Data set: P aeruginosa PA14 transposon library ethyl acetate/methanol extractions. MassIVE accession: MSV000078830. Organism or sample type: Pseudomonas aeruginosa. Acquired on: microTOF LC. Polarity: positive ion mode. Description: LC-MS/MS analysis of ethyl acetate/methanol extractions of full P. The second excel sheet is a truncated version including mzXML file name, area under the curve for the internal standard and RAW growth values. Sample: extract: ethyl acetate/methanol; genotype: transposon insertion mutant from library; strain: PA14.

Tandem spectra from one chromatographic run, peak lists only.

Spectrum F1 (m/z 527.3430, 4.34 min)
(169.046,71)
(185.088,77)
(193.125,65)
(211.126,177)
(258.162,167)
(270.186,1000)
(271.181,173)
(272.200,610)
(273.214,74)
(276.164,139)
(280.153,74)
(286.180,74)
(357.037,40)
(357.181,127)
(381.248,99)
(382.270,136)
(387.149,62)
(525.651,87)

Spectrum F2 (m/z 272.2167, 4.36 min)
(159.070,1000)
(160.073,103)
(168.082,77)
(172.077,451)
(173.083,102)
(175.065,41)
(184.077,669)
(185.083,275)
(186.090,125)
(198.092,59)
(270.188,655)

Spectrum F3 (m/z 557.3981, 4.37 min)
(270.188,522)
(271.192,139)
(272.201,1000)
(273.200,109)
(286.182,588)
(287.190,55)
(288.197,528)
(298.219,76)
(345.362,42)

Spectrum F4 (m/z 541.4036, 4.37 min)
(270.186,1000)
(271.186,140)
(272.202,694)
(273.202,84)

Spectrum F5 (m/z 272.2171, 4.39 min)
(159.071,1000)
(160.074,124)
(168.082,47)
(172.078,449)
(173.082,95)
(175.064,117)
(184.078,437)
(185.085,262)
(186.091,95)
(198.093,54)
(270.189,753)

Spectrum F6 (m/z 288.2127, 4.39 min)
(146.062,77)
(147.070,65)
(158.062,149)
(159.070,1000)
(160.073,130)
(162.056,298)
(172.077,325)
(173.083,77)
(174.058,53)
(175.064,367)
(176.069,80)
(183.071,62)
(184.077,244)
(185.083,70)
(186.089,245)
(187.092,40)
(188.073,92)
(198.093,289)
(199.098,58)
(200.103,41)
(212.109,75)
(240.141,47)
(270.188,50)
(286.183,768)

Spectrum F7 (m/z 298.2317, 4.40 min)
(130.070,76)
(158.063,81)
(159.069,1000)
(160.075,127)
(162.051,82)
(172.077,717)
(173.085,91)
(174.083,90)
(175.058,72)
(177.044,42)
(183.070,108)
(184.076,123)
(186.092,80)
(198.090,150)
(210.092,79)
(212.105,65)
(216.091,42)
(245.054,44)
(296.202,185)

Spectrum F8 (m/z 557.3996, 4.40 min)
(270.187,904)
(271.191,168)
(272.202,1000)
(273.206,93)
(284.206,77)
(286.183,754)
(287.181,169)
(288.198,719)
(289.197,110)

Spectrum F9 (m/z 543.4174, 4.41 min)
(270.189,707)
(271.189,224)
(272.203,1000)
(273.206,214)
(286.188,141)
(288.199,82)
(352.866,42)

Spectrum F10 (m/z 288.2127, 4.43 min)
(146.060,68)
(158.061,174)
(159.070,1000)
(160.073,95)
(162.057,214)
(172.077,310)
(173.083,42)
(174.058,43)
(175.065,266)
(176.071,71)
(183.070,92)
(184.076,301)
(185.083,90)
(186.089,210)
(187.091,44)
(188.073,86)
(198.093,347)
(199.099,71)
(212.109,63)
(240.140,56)
(270.187,49)
(286.183,596)

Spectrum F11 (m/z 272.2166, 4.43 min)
(159.070,1000)
(160.073,108)
(168.082,42)
(172.078,465)
(173.083,102)
(175.064,183)
(184.078,513)
(185.084,254)
(186.089,111)
(198.094,49)
(270.188,752)

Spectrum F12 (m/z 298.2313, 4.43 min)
(96.095,52)
(130.070,57)
(145.057,54)
(146.058,103)
(158.063,115)
(159.069,999)
(160.081,110)
(170.083,50)
(172.078,1000)
(173.078,151)
(174.063,56)
(175.069,54)
(176.075,59)
(177.035,54)
(178.097,54)
(183.069,96)
(184.075,120)
(185.082,66)
(186.089,85)
(198.019,47)
(198.092,89)
(214.091,61)
(226.128,49)
(228.135,59)
(240.134,77)
(266.133,56)
(283.180,59)
(296.201,97)

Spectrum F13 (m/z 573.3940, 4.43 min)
(286.182,1000)
(287.187,180)
(288.198,938)
(289.201,79)

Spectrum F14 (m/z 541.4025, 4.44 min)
(159.071,55)
(185.084,48)
(209.094,46)
(270.187,708)
(271.184,117)
(272.202,1000)
(273.205,123)
(273.293,51)
(274.194,52)
(286.194,65)
(288.186,94)
(374.266,58)
(382.174,42)
(538.353,51)

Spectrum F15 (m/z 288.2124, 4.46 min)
(146.062,86)
(147.069,47)
(158.062,187)
(159.070,1000)
(160.073,100)
(162.057,231)
(163.059,43)
(172.078,264)
(173.083,54)
(174.055,66)
(175.065,425)
(176.068,80)
(183.069,124)
(184.077,369)
(185.083,106)
(186.089,236)
(188.072,120)
(198.094,368)
(199.096,81)
(200.102,48)
(212.109,86)
(240.138,52)
(286.183,795)

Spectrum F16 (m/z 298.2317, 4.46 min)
(123.135,50)
(130.062,61)
(145.056,86)
(155.959,52)
(158.060,178)
(159.071,1000)
(160.072,228)
(161.086,64)
(162.049,80)
(172.077,926)
(173.084,275)
(174.086,79)
(175.061,91)
(183.073,106)
(184.077,131)
(185.082,66)
(186.092,115)
(188.067,90)
(196.074,68)
(198.099,61)
(202.084,57)
(210.090,79)
(214.128,64)
(217.076,48)
(224.119,52)
(256.204,76)
(282.194,70)
(296.202,376)

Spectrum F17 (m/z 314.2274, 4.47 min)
(83.085,164)
(146.059,343)
(147.071,135)
(153.130,121)
(155.068,135)
(158.062,237)
(159.070,1000)
(160.077,208)
(172.078,773)
(173.084,266)
(175.064,372)
(176.070,440)
(183.067,324)
(184.072,507)
(186.091,140)
(188.070,464)
(198.088,232)
(199.100,126)
(203.091,217)
(210.092,304)
(211.098,261)
(211.998,145)
(214.097,256)
(216.101,242)
(225.113,150)
(271.189,227)
(296.209,126)
(312.197,232)

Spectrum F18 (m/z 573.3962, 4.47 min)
(286.181,1000)
(287.184,245)
(288.198,501)
(289.200,83)

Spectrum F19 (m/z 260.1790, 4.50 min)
(133.052,43)
(146.060,173)
(147.068,178)
(157.101,56)
(159.071,53)
(162.059,41)
(175.065,1000)
(176.071,145)
(180.196,51)
(186.060,105)
(188.072,352)
(189.081,76)
(190.090,56)
(200.999,46)
(201.073,81)
(232.265,71)
(258.148,242)

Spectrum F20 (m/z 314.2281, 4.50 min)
(91.052,208)
(130.070,253)
(146.063,227)
(147.046,240)
(157.043,214)
(158.059,533)
(159.069,805)
(160.083,338)
(161.084,188)
(162.059,253)
(172.076,409)
(174.054,260)
(175.063,760)
(176.065,286)
(183.073,188)
(184.079,1000)
(185.085,390)
(188.070,468)
(196.079,299)
(197.087,221)
(198.091,377)
(199.102,240)
(202.094,221)
(212.100,338)
(216.112,552)
(226.125,266)
(231.130,208)
(296.197,221)

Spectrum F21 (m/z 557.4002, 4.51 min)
(270.188,1000)
(271.190,223)
(272.204,826)
(273.206,134)
(284.205,89)
(285.210,55)
(286.184,648)
(287.186,160)
(288.196,409)
(289.203,76)

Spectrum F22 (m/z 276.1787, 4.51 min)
(146.060,101)
(147.069,111)
(159.069,185)
(160.073,329)
(161.075,97)
(172.080,103)
(173.081,179)
(174.084,90)
(175.063,448)
(176.066,57)
(188.073,100)
(189.075,68)
(202.088,71)
(273.206,944)
(274.192,1000)

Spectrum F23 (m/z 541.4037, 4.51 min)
(270.188,1000)
(271.189,226)
(272.202,791)
(273.206,76)

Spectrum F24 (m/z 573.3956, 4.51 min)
(271.184,43)
(272.204,74)
(284.204,41)
(285.207,45)
(286.182,1000)
(287.183,218)
(288.196,449)
(289.198,95)
(301.196,46)

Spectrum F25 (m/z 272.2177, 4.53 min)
(159.071,1000)
(160.074,100)
(168.083,88)
(172.079,413)
(173.083,101)
(184.078,594)
(185.085,296)
(186.090,107)
(198.092,49)
(270.189,611)

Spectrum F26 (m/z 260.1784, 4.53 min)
(93.058,56)
(146.062,145)
(147.067,134)
(148.077,46)
(159.068,84)
(160.042,48)
(162.042,45)
(168.077,41)
(174.054,79)
(175.064,1000)
(176.067,62)
(186.057,151)
(188.070,175)
(189.081,213)
(214.156,56)
(258.153,87)

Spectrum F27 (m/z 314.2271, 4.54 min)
(130.070,109)
(132.047,123)
(146.060,107)
(158.063,190)
(159.069,1000)
(160.069,153)
(162.060,196)
(167.079,73)
(172.078,415)
(173.082,131)
(175.063,202)
(176.076,101)
(182.081,73)
(183.086,75)
(184.076,516)
(185.088,276)
(186.104,73)
(188.075,113)
(197.087,107)
(198.097,244)
(199.093,131)
(202.091,236)
(211.098,71)
(216.104,194)
(224.110,103)
(230.113,99)
(238.120,97)
(296.204,202)

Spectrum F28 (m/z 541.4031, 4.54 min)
(270.188,759)
(271.190,213)
(272.203,1000)
(273.205,140)

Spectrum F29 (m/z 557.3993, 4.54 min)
(270.188,474)
(271.193,61)
(272.204,1000)
(273.209,116)
(286.182,265)
(288.198,386)

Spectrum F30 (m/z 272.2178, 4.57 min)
(159.070,1000)
(160.074,104)
(172.078,470)
(173.083,114)
(184.077,123)
(185.083,52)
(186.088,56)
(270.188,125)

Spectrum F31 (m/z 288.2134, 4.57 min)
(146.062,61)
(147.069,81)
(158.061,91)
(159.070,1000)
(160.071,102)
(162.056,253)
(172.076,294)
(173.082,63)
(175.064,553)
(176.069,72)
(186.089,254)
(188.071,138)
(270.185,65)
(286.181,242)

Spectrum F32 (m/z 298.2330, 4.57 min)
(158.061,56)
(159.069,1000)
(160.074,198)
(162.056,44)
(172.078,870)
(173.085,160)
(176.071,47)
(183.068,53)
(184.076,163)
(185.083,55)
(186.090,76)
(198.091,105)
(200.106,43)
(210.092,82)
(212.110,80)
(296.204,206)

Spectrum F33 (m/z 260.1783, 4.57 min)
(130.062,66)
(146.062,182)
(147.071,149)
(158.059,67)
(159.070,43)
(175.063,1000)
(176.065,136)
(186.057,174)
(187.053,54)
(188.071,176)
(189.086,48)
(258.156,160)

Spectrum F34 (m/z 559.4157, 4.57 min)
(162.050,50)
(270.185,211)
(272.203,1000)
(273.205,255)
(274.189,42)
(286.177,61)
(288.198,710)
(289.200,208)

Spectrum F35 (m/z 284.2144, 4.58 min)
(130.062,43)
(146.061,252)
(147.065,112)
(158.062,45)
(159.069,397)
(162.052,52)
(172.076,86)
(174.055,291)
(175.064,1000)
(176.072,83)
(184.078,101)
(185.084,69)
(186.057,625)
(188.070,220)
(189.079,45)
(198.095,102)
(200.070,93)
(201.084,43)
(202.089,126)
(214.087,44)

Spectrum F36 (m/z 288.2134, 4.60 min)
(146.062,99)
(147.070,126)
(158.062,114)
(159.070,1000)
(160.074,71)
(162.057,227)
(172.077,236)
(173.082,56)
(174.056,61)
(175.065,829)
(176.070,120)
(186.087,216)
(188.072,207)
(202.087,45)
(270.187,58)
(286.184,213)

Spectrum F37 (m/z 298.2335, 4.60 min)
(158.061,84)
(159.070,931)
(160.073,125)
(172.077,1000)
(173.083,189)
(183.070,42)
(184.078,56)
(185.083,41)
(186.093,60)
(198.095,73)
(210.092,58)
(296.203,153)

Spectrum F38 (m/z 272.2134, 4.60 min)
(146.063,59)
(147.067,86)
(159.069,1000)
(160.079,51)
(168.084,104)
(172.077,554)
(173.082,124)
(175.065,334)
(184.079,488)
(185.085,243)
(186.061,454)
(187.055,61)
(188.073,201)
(189.085,49)
(199.099,49)
(200.075,87)
(202.094,104)
(258.986,45)
(270.188,517)

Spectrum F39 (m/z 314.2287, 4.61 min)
(146.063,128)
(158.060,312)
(159.069,1000)
(160.074,359)
(162.055,221)
(172.078,762)
(173.083,105)
(174.054,260)
(175.063,436)
(183.066,96)
(184.075,739)
(185.084,230)
(186.093,215)
(188.072,357)
(196.076,178)
(197.083,129)
(198.092,351)
(199.096,265)
(202.087,148)
(210.093,218)
(216.101,241)
(225.042,148)
(225.116,108)
(230.114,135)
(244.128,85)
(296.200,322)
(297.209,122)
(312.200,141)

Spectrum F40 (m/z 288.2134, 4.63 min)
(146.062,103)
(147.069,130)
(158.062,99)
(159.071,1000)
(160.072,96)
(162.057,250)
(172.078,273)
(173.082,70)
(175.065,838)
(176.070,138)
(186.087,215)
(188.073,202)
(189.077,48)
(200.104,46)
(270.187,53)
(286.185,237)

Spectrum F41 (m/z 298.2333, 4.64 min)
(158.062,66)
(159.070,1000)
(160.074,84)
(172.078,864)
(173.083,199)
(184.077,81)
(186.092,72)
(198.093,87)
(296.202,213)

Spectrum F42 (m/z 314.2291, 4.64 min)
(146.063,143)
(158.064,198)
(159.069,1000)
(160.073,266)
(162.056,193)
(172.077,610)
(173.082,134)
(174.058,187)
(175.062,243)
(176.070,167)
(183.068,80)
(184.076,319)
(185.084,153)
(186.091,59)
(188.072,279)
(196.078,80)
(198.093,246)
(199.093,74)
(202.086,93)
(210.093,109)
(212.106,125)
(216.102,140)
(224.109,65)
(226.121,54)
(230.115,57)
(296.202,163)
(297.205,81)
(312.201,60)

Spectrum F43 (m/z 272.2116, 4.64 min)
(129.069,52)
(145.053,50)
(146.065,41)
(147.076,43)
(148.077,52)
(158.059,44)
(159.070,1000)
(160.073,124)
(168.081,77)
(172.077,512)
(174.057,90)
(175.063,235)
(176.073,60)
(183.069,49)
(184.078,463)
(185.085,520)
(186.060,334)
(188.070,151)
(189.081,44)
(270.188,624)

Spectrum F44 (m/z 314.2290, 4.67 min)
(130.068,48)
(146.060,88)
(158.060,270)
(159.070,1000)
(160.074,118)
(162.058,190)
(172.077,765)
(173.081,124)
(174.058,122)
(175.064,334)
(176.070,160)
(183.068,70)
(184.076,312)
(185.084,113)
(186.093,215)
(188.072,150)
(196.077,68)
(198.094,140)
(199.096,48)
(202.088,95)
(210.096,87)
(212.108,177)
(216.105,125)
(225.121,42)
(296.200,162)
(312.200,52)

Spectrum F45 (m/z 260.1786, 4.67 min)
(94.955,57)
(133.048,152)
(144.087,55)
(146.065,160)
(147.069,352)
(148.062,92)
(158.059,83)
(158.115,65)
(159.062,85)
(175.063,1000)
(176.067,247)
(177.086,83)
(186.061,178)
(187.062,55)
(188.073,247)
(190.090,48)
(192.055,60)
(200.069,85)
(201.080,52)
(242.149,85)
(244.167,60)
(258.149,175)
(258.310,50)

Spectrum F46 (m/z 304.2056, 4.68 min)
(92.058,52)
(103.959,45)
(116.054,57)
(146.060,66)
(159.066,180)
(160.069,61)
(162.062,123)
(167.071,50)
(172.080,125)
(174.071,76)
(175.066,1000)
(176.064,57)
(185.053,66)
(186.052,47)
(188.074,451)
(189.077,87)
(191.058,78)
(194.136,78)
(199.087,57)
(200.114,52)
(202.086,137)
(214.082,64)
(225.132,78)
(232.109,50)
(243.192,59)
(257.204,76)
(286.180,99)
(302.209,478)

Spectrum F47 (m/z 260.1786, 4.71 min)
(146.064,195)
(147.070,112)
(148.060,52)
(149.072,54)
(158.060,108)
(159.070,73)
(175.064,1000)
(176.070,176)
(177.052,57)
(186.054,301)
(187.062,46)
(188.072,104)
(189.076,52)
(198.081,52)
(200.110,52)
(201.804,43)
(258.157,120)
(258.310,44)

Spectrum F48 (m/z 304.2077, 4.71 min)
(144.049,57)
(146.062,151)
(147.067,57)
(148.070,57)
(158.062,73)
(159.068,530)
(160.077,57)
(163.066,61)
(172.071,147)
(175.066,863)
(176.074,121)
(178.046,57)
(179.025,64)
(186.067,64)
(188.074,175)
(189.087,123)
(199.118,69)
(200.098,73)
(202.084,130)
(203.061,71)
(209.075,50)
(214.094,85)
(284.206,47)
(301.196,196)
(302.213,1000)
(302.317,73)

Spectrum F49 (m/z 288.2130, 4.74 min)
(146.062,82)
(147.070,147)
(175.066,1000)
(176.069,131)
(186.058,172)
(188.073,264)
(189.078,58)
(286.184,251)

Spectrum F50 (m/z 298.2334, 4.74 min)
(158.062,56)
(159.070,990)
(160.073,113)
(172.078,1000)
(173.083,229)
(183.067,58)
(184.078,100)
(185.084,57)
(186.093,86)
(198.092,93)
(199.100,41)
(210.093,56)
(296.202,239)

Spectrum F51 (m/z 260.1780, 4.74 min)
(117.059,59)
(130.063,49)
(133.052,59)
(146.061,144)
(147.068,81)
(159.071,128)
(162.067,67)
(173.895,93)
(174.054,63)
(175.065,1000)
(175.923,41)
(176.074,67)
(186.061,65)
(187.079,47)
(188.078,118)
(189.072,65)
(198.100,61)
(200.074,45)
(258.146,110)
